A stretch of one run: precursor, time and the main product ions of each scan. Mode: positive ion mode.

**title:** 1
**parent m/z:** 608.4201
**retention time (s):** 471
90.9423	25
104.9576	37
134.9751	14
172.9545	63
176.0399	23
184.8631	20
186.9731	32
200.9310	18
214.9480	35
228.9651	32
240.9473	34
254.9679	37
255.9660	19
268.9868	17
522.2690	16
605.3047	14
606.4315	16
608.4198	999
END

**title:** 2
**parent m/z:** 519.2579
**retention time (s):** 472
104.9590	94
123.0885	27
176.0397	31
184.8660	29
186.9728	23
221.0990	17
371.1611	22
378.3297	21
444.3840	47
446.3929	44
447.3956	26
517.3052	18
517.3718	53
517.4671	56
519.2582	999
END

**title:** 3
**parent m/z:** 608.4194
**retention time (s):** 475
90.9412	21
104.9591	34
172.9554	35
176.0391	14
176.9873	15
186.9700	29
205.0194	15
214.9482	12
228.9619	17
240.9469	36
254.9675	31
323.1507	14
605.3813	12
605.4223	19
606.4042	13
608.4200	999
END

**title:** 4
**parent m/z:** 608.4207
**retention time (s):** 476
90.9403	19
104.9604	13
172.9549	55
176.0408	26
184.8674	18
186.9707	19
200.9309	17
209.9226	16
214.9486	19
228.9647	16
240.9493	19
252.8585	11
254.9651	28
323.1414	16
605.4185	13
605.5026	11
608.4196	999
END

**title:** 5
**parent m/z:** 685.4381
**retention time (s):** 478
519.2549	9
685.4382	999
END

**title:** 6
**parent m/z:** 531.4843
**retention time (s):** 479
64.9370	37
90.9416	46
104.9590	62
123.0858	115
166.9842	37
172.9592	33
175.0095	40
176.0421	70
184.8699	34
229.1384	38
266.8764	29
378.9922	35
430.4003	28
458.3922	125
459.4122	31
460.4053	55
529.4548	31
531.4832	999
END

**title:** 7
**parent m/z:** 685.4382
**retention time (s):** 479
104.9593	5
519.2593	12
685.4374	999
END

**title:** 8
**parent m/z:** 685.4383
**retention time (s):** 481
104.9586	7
519.2605	8
685.4383	999
END

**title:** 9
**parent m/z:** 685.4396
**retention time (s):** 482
104.9586	6
172.9545	5
519.2599	7
685.4395	999
END

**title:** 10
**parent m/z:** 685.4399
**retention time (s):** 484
104.9590	9
186.9707	6
519.2614	7
685.4385	999
END

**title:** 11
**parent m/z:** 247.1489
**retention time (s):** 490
107.0286	116
124.0564	999
125.0612	70
148.0602	310
149.0646	44
165.0847	72
END

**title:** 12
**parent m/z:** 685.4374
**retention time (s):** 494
685.4373	999
END

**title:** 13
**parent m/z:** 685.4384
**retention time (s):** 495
685.4382	999
END

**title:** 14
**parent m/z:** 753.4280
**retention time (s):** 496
88.0764	148
519.2618	21
685.4372	999
686.4419	504
687.4436	150
688.4443	28
END

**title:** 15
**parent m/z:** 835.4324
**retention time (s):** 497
173.0542	20
685.4378	999
686.4407	435
687.4428	113
END

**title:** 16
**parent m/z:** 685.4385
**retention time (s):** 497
685.4386	999
END

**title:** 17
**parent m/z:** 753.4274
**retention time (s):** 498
88.0762	109
685.4393	999
686.4406	458
687.4454	113
END

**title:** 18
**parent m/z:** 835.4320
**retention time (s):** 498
173.0533	29
685.4379	999
686.4406	443
687.4432	113
688.4473	24
END

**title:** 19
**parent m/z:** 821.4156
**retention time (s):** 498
158.1265	29
685.4385	999
686.4423	469
687.4434	111
END

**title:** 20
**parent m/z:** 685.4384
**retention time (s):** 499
685.4379	999
END

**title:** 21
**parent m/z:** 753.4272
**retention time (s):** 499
88.0762	112
685.4376	999
686.4418	450
687.4453	109
END

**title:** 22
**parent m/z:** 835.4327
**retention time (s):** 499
173.0527	29
685.4374	999
686.4411	440
687.4420	111
END

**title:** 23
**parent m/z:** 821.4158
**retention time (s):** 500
685.4379	999
686.4408	495
687.4436	128
END

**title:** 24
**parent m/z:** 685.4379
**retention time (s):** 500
685.4374	999
END

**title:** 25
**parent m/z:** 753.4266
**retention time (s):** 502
88.0760	116
685.4372	999
686.4403	482
687.4441	122
END

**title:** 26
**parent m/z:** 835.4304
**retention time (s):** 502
173.0547	22
685.4377	999
686.4409	465
687.4450	115
END

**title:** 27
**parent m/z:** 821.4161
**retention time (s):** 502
685.4371	999
686.4423	435
687.4435	108
END

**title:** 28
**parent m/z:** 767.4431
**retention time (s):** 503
101.0371	52
102.0941	311
103.0968	25
685.4377	999
686.4406	476
687.4434	127
END

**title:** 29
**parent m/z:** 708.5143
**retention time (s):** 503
158.9434	27
172.9548	32
186.9715	50
254.9661	43
439.1972	237
440.2081	50
495.2629	999
496.2658	382
497.2745	79
551.3259	911
552.3295	287
553.3327	77
607.3915	765
608.3936	345
609.3978	90
663.4568	410
664.4560	177
665.4642	77
END

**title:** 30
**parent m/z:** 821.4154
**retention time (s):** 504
685.4385	999
686.4411	454
687.4443	102
END

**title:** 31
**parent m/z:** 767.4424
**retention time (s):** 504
101.0376	24
102.0941	251
685.4370	999
686.4427	465
687.4440	103
688.4440	26
END

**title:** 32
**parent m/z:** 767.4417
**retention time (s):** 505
101.0373	22
102.0937	256
103.0974	23
685.4364	999
686.4407	421
687.4430	107
END

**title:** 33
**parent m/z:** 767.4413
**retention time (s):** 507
101.0371	21
102.0937	334
103.0978	20
685.4356	999
686.4399	449
687.4421	103
688.4484	33
703.4450	21
END

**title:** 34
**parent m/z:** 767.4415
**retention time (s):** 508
101.0369	35
102.0940	282
103.0968	29
685.4369	999
686.4400	466
687.4420	119
688.4451	21
END

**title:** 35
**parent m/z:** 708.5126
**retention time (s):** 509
383.1369	67
439.1967	248
495.2607	999
496.2656	411
497.2673	53
551.3252	961
552.3260	361
553.3293	84
607.3877	824
608.3944	344
609.4015	40
610.4147	35
663.4517	460
664.4587	275
665.4545	83
705.4697	34
END

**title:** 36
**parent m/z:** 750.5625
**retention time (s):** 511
88.0762	104
685.4381	999
686.4419	324
687.4487	47
END

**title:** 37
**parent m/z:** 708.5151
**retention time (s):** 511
172.9532	36
428.2047	33
439.1989	127
440.2001	34
495.1715	35
495.2622	999
496.2673	271
497.2684	46
551.3256	772
552.3306	349
553.3343	63
607.3925	746
608.3950	265
609.3977	77
663.4557	471
664.4575	276
665.4583	77
705.3942	36
END

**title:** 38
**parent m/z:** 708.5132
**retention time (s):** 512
104.9597	56
186.9714	67
214.9448	51
439.1986	240
440.1951	38
495.2614	933
496.2666	218
497.2783	56
551.3254	999
552.3311	333
553.3391	46
559.5156	47
607.3892	635
608.3947	317
609.3937	102
663.4531	447
664.4527	211
706.8201	45
END

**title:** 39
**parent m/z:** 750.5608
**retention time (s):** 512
88.0759	121
685.4368	999
686.4393	335
687.4437	81
END

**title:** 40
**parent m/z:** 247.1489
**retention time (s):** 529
86.0571	49
107.0274	108
124.0569	999
148.0596	159
165.0891	109
END

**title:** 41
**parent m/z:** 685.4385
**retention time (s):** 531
685.4384	999
END

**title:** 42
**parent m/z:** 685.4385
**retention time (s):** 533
685.4385	999
END

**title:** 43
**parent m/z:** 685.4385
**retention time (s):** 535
685.4382	999
END

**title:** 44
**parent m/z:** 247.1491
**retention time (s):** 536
107.0275	61
124.0561	999
125.0551	55
148.0603	236
165.0910	120
END

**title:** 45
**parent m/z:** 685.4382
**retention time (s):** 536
685.4382	999
END

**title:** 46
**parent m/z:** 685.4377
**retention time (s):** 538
685.4368	999
END

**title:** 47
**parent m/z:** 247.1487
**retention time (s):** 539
107.0250	147
124.0562	999
148.0599	224
165.0865	51
END

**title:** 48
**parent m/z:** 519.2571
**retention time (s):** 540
90.9419	18
104.9584	50
123.0857	117
154.9423	16
166.9800	16
172.9555	17
184.8655	20
320.2425	16
437.2270	19
438.1860	16
444.3782	75
446.3972	35
447.3931	37
517.3633	41
517.4671	51
519.2572	999
END

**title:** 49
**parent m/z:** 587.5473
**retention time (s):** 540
104.9594	64
132.9573	23
166.9821	19
172.9581	28
176.0418	22
176.9899	14
186.9704	65
519.2567	368
520.2591	145
521.2663	34
584.3263	15
585.4380	24
585.5298	124
587.5460	999
END

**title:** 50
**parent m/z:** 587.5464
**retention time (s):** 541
64.9384	22
104.9571	74
107.9337	19
132.9572	20
155.9865	22
176.9874	24
186.9713	41
196.9664	20
209.9255	21
273.0933	19
437.1882	24
519.2603	539
520.2628	157
521.2635	49
584.2991	19
584.5234	29
585.5273	133
587.5464	999
END

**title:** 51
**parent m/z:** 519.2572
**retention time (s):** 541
81.0317	18
104.9582	69
123.0865	105
132.9565	25
166.9816	18
172.9558	30
184.8600	19
299.1117	19
444.3785	95
445.3780	17
446.3920	51
517.3599	24
517.4648	28
519.2567	999
END

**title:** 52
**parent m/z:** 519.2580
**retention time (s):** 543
104.9572	42
123.0856	126
166.9806	19
172.9561	18
176.0439	18
176.9890	26
184.8657	21
186.9736	22
237.0915	18
381.3456	16
444.3785	65
445.3763	28
446.4045	20
447.3986	18
517.2277	22
517.3677	31
517.4773	34
519.2567	999
END

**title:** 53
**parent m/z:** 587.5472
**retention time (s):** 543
90.9407	41
104.9590	86
166.9865	17
172.9570	20
176.0431	22
176.9872	24
186.9736	27
210.0280	21
371.1506	18
511.8727	18
519.2592	544
520.2607	155
521.2697	27
537.2631	21
585.5318	84
587.5477	999
END

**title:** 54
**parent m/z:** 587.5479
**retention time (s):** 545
104.9584	34
148.9552	22
172.9529	44
176.9896	31
186.9704	38
200.9332	27
214.9461	30
240.9472	28
519.2579	744
520.2607	263
521.2669	48
584.3137	23
584.5212	20
585.3422	19
585.5317	92
587.5468	999
END

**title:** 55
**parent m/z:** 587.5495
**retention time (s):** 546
64.9371	30
90.9404	21
104.9584	66
166.9833	17
172.9536	25
184.8645	25
186.9734	53
209.9238	21
301.1947	30
357.1413	18
371.1466	19
519.2579	542
520.2608	169
521.2663	54
525.2959	22
585.2958	22
585.5329	130
587.5490	999
END

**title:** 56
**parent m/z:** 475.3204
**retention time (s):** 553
90.9402	53
104.9588	134
107.9338	25
172.9554	97
176.0436	24
184.8656	101
186.9745	90
229.1333	27
240.9486	36
254.9651	32
475.3211	999
END

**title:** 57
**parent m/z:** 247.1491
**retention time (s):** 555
83.0219	42
107.0272	66
124.0562	999
125.0591	34
148.0590	193
165.0875	130
184.8648	28
189.0886	29
END

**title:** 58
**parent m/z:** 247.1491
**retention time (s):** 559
83.0232	55
107.0275	106
124.0563	999
125.0590	74
148.0594	224
149.0616	30
165.0878	65
END

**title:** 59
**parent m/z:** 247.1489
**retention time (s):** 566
65.9903	30
107.0255	70
110.0395	44
120.0511	45
124.0560	999
125.0593	38
148.0594	158
149.0617	44
154.0475	27
165.0907	106
END

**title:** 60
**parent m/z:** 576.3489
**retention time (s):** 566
86.0588	86
110.0390	407
116.0381	228
178.1085	225
183.1259	717
184.1305	86
211.1239	684
212.1280	123
217.0989	95
223.1353	999
224.1368	112
229.1371	88
251.1321	760
252.1367	144
314.1561	135
326.1962	195
461.2771	99
576.3523	125
END

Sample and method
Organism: Paenibacillus
Mass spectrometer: impact HD
Study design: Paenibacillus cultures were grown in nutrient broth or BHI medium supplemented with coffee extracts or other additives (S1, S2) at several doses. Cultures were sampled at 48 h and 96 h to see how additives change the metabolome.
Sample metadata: medium: BHI; material: bacterial culture extract; treatment: coffee extract; time: 48 h
Study: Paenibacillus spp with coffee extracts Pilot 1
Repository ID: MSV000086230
